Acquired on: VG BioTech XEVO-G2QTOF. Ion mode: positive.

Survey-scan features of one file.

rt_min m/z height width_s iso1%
6.09 777.383 2.6e2 3 -
6.09 169.974 2.1e2 2 -
6.09 142.121 1.4e2 1 -
6.09 165.128 1.2e2 2 -
6.10 153.130 1.5e2 1 -
6.10 186.951 1.3e2 2 -
6.10 135.114 1.2e2 2 -
6.10 389.185 3.2e2 4 -
6.10 163.040 2.7e2 2 -
6.10 102.011 2.4e2 2 -
6.10 182.988 2.0e2 2 -
6.10 149.930 1.2e2 2 -
6.10 190.957 1.2e2 4 -
6.11 184.984 2.8e2 8 -
6.11 113.016 2.3e2 2 -
6.11 113.963 1.3e2 2 -
6.12 182.959 1.1e2 2 -
6.12 153.132 2.1e2 1 -
6.12 154.987 2.2e2 2 -
6.13 182.985 1.6e2 4 -
6.13 223.993 1.3e2 1 -
6.13 623.203 1.2e2 1 -
6.13 111.520 2.3e2 2 -
6.13 224.167 1.3e2 2 -
6.14 171.148 1.3e2 2 -
6.14 130.970 1.3e2 4 -
6.14 102.033 1.6e2 1 -
6.15 90.504 1.9e2 8 -
6.15 295.222 1.8e2 1 -
6.15 195.995 1.4e2 2 -
6.15 110.019 3.2e2 4 -
6.15 112.518 2.1e2 2 -
6.15 188.953 1.4e2 3 -
6.15 169.977 3.2e2 7 -
6.15 139.988 2.0e2 8 -
6.15 171.990 1.7e2 2 -
6.15 251.133 1.1e2 1 -
6.16 400.364 2.3e2 4 -
6.16 186.957 3.1e2 2 -
6.16 609.157 2.5e2 3 -
6.16 515.238 2.0e2 3 -
6.16 515.220 1.9e2 2 -
6.16 169.125 1.2e2 3 -
6.16 153.126 2.3e2 2 -
6.16 190.958 1.6e2 2 -
6.19 128.950 2.4e2 3 -
6.19 143.043 2.2e2 3 -
6.19 154.990 1.8e2 4 -
6.19 224.163 1.2e2 4 -
6.19 560.271 3.5e2 3 -
6.19 497.213 3.4e2 3 -
6.19 295.228 1.9e2 3 -
6.19 112.519 1.4e2 5 -
6.19 532.256 2.3e2 2 -
6.19 497.229 1.8e2 3 -
6.20 130.965 2.8e2 5 -
6.20 493.188 2.8e2 3 -
6.20 567.168 2.7e2 3 -
6.21 546.232 2.8e2 4 -
6.21 467.245 1.3e2 3 -
6.21 609.164 2.1e2 2 -
6.21 185.153 1.4e2 1 -
6.22 465.229 1.9e2 3 -
6.22 465.215 1.9e2 2 -
6.22 295.221 1.6e2 2 -
6.22 89.505 1.3e2 2 -
6.23 541.208 3.7e2 2 -
6.23 143.038 3.2e2 2 -
6.23 639.178 2.7e2 1 -
6.23 182.984 1.6e2 1 -
6.23 567.147 1.6e2 2 -
6.23 195.992 1.2e2 1 -
6.23 142.121 1.3e2 2 -
6.23 512.201 3.0e2 2 23
6.23 113.964 1.8e2 1 -
6.23 163.042 1.4e2 1 -
6.24 676.217 2.0e2 1 -
6.24 171.146 1.6e2 2 -
6.24 113.018 1.2e2 5 -
6.24 156.990 1.2e2 4 -
6.24 102.012 2.2e2 3 -
6.24 171.991 1.7e2 3 -
6.25 188.959 1.7e2 2 -
6.25 186.982 1.6e2 1 -
6.25 1082.449 1.2e2 2 -
6.25 147.932 1.4e2 3 -
6.25 171.139 2.2e2 1 -
6.25 128.950 2.0e2 4 -
6.25 188.955 1.4e2 2 -
6.25 156.987 1.2e2 2 -
6.26 169.123 2.2e2 3 -
6.26 169.978 2.0e2 1 -
6.26 224.167 1.5e2 2 -
6.26 184.986 2.6e2 2 -
6.26 113.015 1.4e2 1 -
6.27 190.953 1.8e2 1 -
6.27 130.050 1.7e2 2 -
6.27 176.093 1.6e2 2 -
6.27 112.518 1.2e2 5 -
6.27 171.145 2.2e2 1 -
6.27 111.523 1.9e2 2 -
6.27 209.150 1.4e2 4 -
6.27 149.931 1.4e2 4 -
6.27 227.164 1.2e2 1 -
6.27 111.520 1.8e2 5 -
6.27 182.985 1.5e2 2 -
6.27 91.504 1.3e2 1 -
6.27 89.505 1.2e2 3 -
6.28 163.037 2.7e2 5 -
6.28 155.144 1.2e2 1 -
6.28 190.956 1.2e2 2 -
6.29 600.304 1.9e2 1 -
6.29 169.982 1.2e2 2 -
6.29 565.216 1.3e2 1 -
6.29 423.302 1.3e2 2 -
6.29 197.152 1.2e2 2 -
6.30 609.160 1.2e2 2 -
6.31 745.321 2.0e2 2 -
6.31 689.353 1.6e2 1 -
6.31 600.291 1.3e2 2 -
6.31 188.958 1.4e2 3 -
6.31 459.301 1.3e2 2 -
6.32 169.975 3.0e2 2 -
6.33 154.990 2.0e2 4 -
6.33 709.385 1.4e2 4 -
6.33 171.149 1.3e2 6 -
6.34 573.246 2.4e2 3 -
6.34 570.234 1.5e2 5 -
6.34 185.156 1.1e2 4 -
6.36 182.985 1.9e2 4 -
6.36 135.117 1.3e2 5 -
6.38 139.988 2.1e2 3 -
6.38 169.122 1.9e2 4 -
6.38 199.988 1.2e2 5 -
6.38 197.158 1.4e2 4 -
6.39 184.986 3.0e2 4 -
6.39 109.101 1.2e2 1 -
6.39 293.213 2.5e2 2 -
6.39 139.986 2.2e2 1 -
6.39 89.504 1.4e2 2 -
6.39 130.049 1.2e2 5 -
6.40 742.375 1.4e2 2 -
6.40 186.982 1.1e2 13 -
6.40 147.931 2.1e2 3 -
6.40 156.992 1.1e2 2 -
6.41 128.951 2.4e2 1 -
6.41 186.953 1.8e2 2 -
6.41 188.962 1.3e2 5 -
6.41 516.261 2.2e2 3 -
6.41 171.141 1.6e2 2 -
6.41 295.228 2.3e2 9 -
6.41 742.384 1.9e2 2 -
6.41 113.017 1.4e2 3 -
6.41 149.134 1.2e2 2 -
6.41 186.982 1.1e2 13 -
6.42 111.526 1.2e2 2 -
6.42 481.235 1.3e2 3 -
6.43 544.296 2.3e2 2 -
6.43 566.204 2.1e2 2 -
6.43 537.191 1.1e2 2 -
6.43 142.125 1.1e2 2 -
6.43 186.956 2.6e2 2 -
6.43 190.954 1.9e2 2 -
6.43 224.160 1.6e2 3 -
6.43 102.009 1.4e2 2 -
6.43 111.520 1.2e2 1 -
6.44 672.295 1.3e2 1 -
6.44 567.208 1.2e2 3 -
6.44 566.217 2.9e2 2 45
6.44 139.986 2.1e2 3 -
6.44 553.234 2.6e2 1 -
6.44 112.518 1.5e2 2 -
6.45 139.990 1.8e2 3 -
6.45 674.227 1.4e2 2 -
6.45 149.932 1.1e2 2 -
6.45 90.504 2.2e2 2 -
6.46 142.121 1.2e2 1 -
6.46 143.040 2.1e2 3 -
6.47 691.377 3.6e2 2 -
6.47 111.522 2.4e2 3 -
6.47 135.117 1.7e2 4 -
6.47 517.219 1.6e2 2 -
6.47 517.234 1.5e2 3 -
6.47 153.126 3.3e2 10 -
6.47 590.221 2.9e2 2 -
6.47 171.146 1.3e2 3 -
6.47 407.281 1.1e2 1 -
6.47 184.984 2.2e2 3 -
6.47 530.189 2.1e2 3 -
6.47 426.311 1.4e2 3 -
6.47 547.205 1.3e2 1 -
6.48 691.365 3.6e2 3 -
6.48 591.219 2.5e2 1 -
6.48 443.309 2.0e2 3 -
6.48 154.992 1.5e2 2 -
6.48 337.274 1.3e2 3 -
6.48 139.991 1.2e2 2 -
6.49 169.978 2.6e2 16 -
6.49 182.985 1.6e2 3 -
6.49 190.956 1.2e2 3 -
6.49 425.301 3.2e2 3 -
6.49 554.263 2.4e2 1 -
6.50 692.368 1.7e2 1 -
6.50 618.312 1.5e2 2 -
6.50 443.323 1.3e2 2 -
6.50 590.212 2.4e2 1 -
6.50 182.963 1.6e2 1 -
6.50 141.983 1.6e2 2 -
6.50 530.208 1.6e2 4 -
6.51 407.292 2.9e2 3 -
6.51 184.987 1.9e2 3 -
6.51 531.186 2.1e2 1 -
6.51 188.967 1.1e2 1 -
6.52 590.221 1.8e2 3 -
6.52 224.165 1.3e2 4 -
6.52 190.957 1.2e2 1 -
6.52 541.202 1.1e2 3 -
6.52 525.266 1.1e2 3 -
6.52 491.229 2.3e2 3 -
6.52 530.189 1.6e2 2 -
6.52 143.036 1.6e2 4 -
6.55 149.931 2.9e2 3 -
6.55 163.034 2.1e2 3 -
6.55 143.040 2.0e2 3 -
6.55 128.953 1.4e2 5 -
6.55 186.957 2.3e2 5 -
6.55 295.226 2.0e2 3 -
6.55 224.169 1.4e2 4 -
6.55 163.039 2.6e2 7 -
6.55 139.988 2.2e2 3 -
6.56 113.017 1.9e2 3 -
6.56 223.988 1.6e2 3 -
6.56 182.986 1.6e2 4 -
6.56 186.953 1.4e2 2 -
6.57 184.982 2.2e2 1 -
6.57 171.139 1.9e2 2 -
6.57 185.154 1.3e2 5 -
6.57 147.935 1.6e2 4 -
6.57 171.991 1.1e2 9 -
6.57 130.966 2.6e2 2 -
6.58 171.150 1.2e2 5 -
6.58 184.984 2.6e2 4 -
6.59 111.519 2.7e2 2 -
6.59 169.981 2.0e2 2 -
6.59 337.278 1.5e2 3 -
6.59 293.207 1.4e2 4 -
6.59 277.217 1.3e2 1 -
6.60 225.145 1.5e2 3 -
6.60 102.033 1.1e2 1 -
6.60 552.299 1.2e2 5 -
6.61 304.579 1.8e2 5 -
6.61 566.157 1.5e2 3 -
6.63 565.145 3.7e2 6 -
6.63 1059.341 2.0e2 3 -
6.63 539.151 1.6e2 3 -
6.63 544.202 1.5e2 3 -
6.63 568.201 1.3e2 3 -
6.63 287.600 1.3e2 5 -
6.64 551.170 3.5e2 3 -
6.64 475.179 2.9e2 3 -
6.64 316.108 2.8e2 5 -
6.64 450.206 2.3e2 4 -
6.64 558.270 2.0e2 3 -
6.64 324.095 2.0e2 6 -
6.65 836.422 1.4e2 6 -
6.66 523.210 1.6e2 4 -
6.67 468.252 3.7e2 4 -
6.67 157.120 1.3e2 5 -
6.67 130.970 1.3e2 5 -
6.67 112.518 1.3e2 7 -
6.67 147.933 1.2e2 4 -
6.70 114.016 1.2e2 3 -
6.70 147.930 2.9e2 4 -
6.70 186.981 2.8e2 3 -
6.70 199.031 1.5e2 1 -
6.70 503.187 1.2e2 4 -
6.71 237.183 1.4e2 3 -
6.71 181.122 1.3e2 1 -
6.71 192.137 1.8e2 2 -
6.72 223.985 1.4e2 2 -
6.73 111.520 3.2e2 1 -
6.73 495.191 2.9e2 1 -
6.73 186.955 1.4e2 2 -
6.73 182.962 1.2e2 1 -
6.73 143.041 1.2e2 2 -
6.73 199.171 1.2e2 2 -
6.74 110.019 3.2e2 4 -
6.74 495.208 3.5e2 3 -
6.74 90.507 2.2e2 4 -
6.74 130.966 2.0e2 4 -
6.74 186.952 1.3e2 2 -
6.75 169.977 2.4e2 3 -
6.75 139.986 2.4e2 9 -
6.75 558.256 1.7e2 1 -
6.75 182.983 1.5e2 8 -
6.75 171.146 1.4e2 3 -
6.75 169.973 2.1e2 2 -
6.75 90.504 1.9e2 3 -
6.75 128.951 1.4e2 4 -
6.75 293.213 1.6e2 2 -
6.75 171.997 1.3e2 2 -
6.75 185.155 1.3e2 3 -
6.76 102.034 1.2e2 3 -
6.77 113.015 1.3e2 2 -
6.77 102.012 1.8e2 3 -
6.77 171.135 1.6e2 4 -
6.77 111.521 2.9e2 1 -
6.77 153.126 2.1e2 2 -
6.77 171.150 1.3e2 1 -
6.78 163.039 2.8e2 3 -
6.78 147.929 1.9e2 1 -
6.78 188.956 1.8e2 7 -
6.78 195.994 1.3e2 2 -
6.78 183.138 1.2e2 1 -
6.78 493.189 2.0e2 2 -
6.78 558.251 1.5e2 2 -
6.78 586.282 1.3e2 2 -
6.78 140.995 1.6e2 1 -
6.78 156.987 1.2e2 8 -
6.78 523.225 1.1e2 1 -
6.79 185.152 1.5e2 2 -
6.79 527.200 3.3e2 2 -
6.79 186.956 2.0e2 3 -
6.79 169.982 1.1e2 2 -
6.80 223.989 2.1e2 1 -
6.80 147.931 1.5e2 3 -
6.80 149.929 1.5e2 2 -
6.80 528.205 1.5e2 2 -
6.80 142.120 1.2e2 1 -
6.80 186.978 1.2e2 1 -
6.81 153.126 2.0e2 2 -
6.81 510.180 2.0e2 3 -
6.81 224.161 1.9e2 3 -
6.82 143.038 2.6e2 2 -
6.82 421.243 2.1e2 1 -
6.82 163.036 1.8e2 2 -
6.82 295.228 1.7e2 6 -
6.82 167.143 1.4e2 1 -
6.82 171.138 1.4e2 2 -
6.82 89.507 1.4e2 2 -
6.82 186.952 1.4e2 1 -
6.82 141.983 1.1e2 6 -
6.83 615.265 1.5e2 1 -
6.84 587.228 1.7e2 5 -
6.84 91.503 1.2e2 1 -
6.84 199.026 1.2e2 3 -
6.84 393.250 1.7e2 3 -
6.84 501.196 1.1e2 3 -
6.84 607.167 2.8e2 4 -
6.84 520.217 2.1e2 3 -
6.84 139.983 1.5e2 4 -
6.87 491.182 1.1e2 3 -
6.87 154.987 2.2e2 3 -
6.88 614.258 2.8e2 4 -
6.88 532.337 1.1e2 1 -
6.88 147.928 2.0e2 2 -
6.88 163.044 1.1e2 3 -
6.89 163.039 2.7e2 2 -
6.89 186.956 2.1e2 5 -
6.89 491.168 1.8e2 2 -
6.89 533.203 1.4e2 2 -
6.89 153.128 2.2e2 2 -
6.89 171.991 1.9e2 1 -
6.89 183.140 1.6e2 1 -
6.89 393.239 1.5e2 1 -
6.89 165.130 1.3e2 2 -
6.89 228.195 3.1e2 2 -
6.89 211.168 1.4e2 4 -
6.89 253.219 1.1e2 6 -
6.90 184.985 2.9e2 5 -
6.90 525.226 2.0e2 2 -
6.90 102.034 1.4e2 1 -
6.90 139.988 2.5e2 3 -
6.90 142.123 1.5e2 4 -
6.90 223.986 1.4e2 3 -
6.91 630.281 2.8e2 3 63
6.91 469.258 2.2e2 2 -
6.91 504.307 2.0e2 2 -
6.91 689.355 2.0e2 3 -
6.91 534.234 1.5e2 3 -
6.91 184.988 3.0e2 3 -
6.91 295.224 1.4e2 6 -
6.91 393.246 1.6e2 2 -
6.91 672.359 1.3e2 2 -
6.92 228.199 3.5e2 3 -
6.92 90.502 2.4e2 2 -
6.92 199.986 1.3e2 2 -
6.92 153.125 2.1e2 3 -
6.92 169.086 1.8e2 5 -
6.92 423.286 1.8e2 2 -
6.92 147.935 1.7e2 2 -
6.92 171.148 1.4e2 5 -
6.93 283.168 1.5e2 4 -
6.93 251.138 1.3e2 2 -
6.93 169.977 2.1e2 5 -
6.93 130.963 2.1e2 3 -
6.93 102.032 1.4e2 2 -
6.93 355.099 1.3e2 5 -
6.94 91.502 2.2e2 1 -
6.94 193.159 1.6e2 2 -
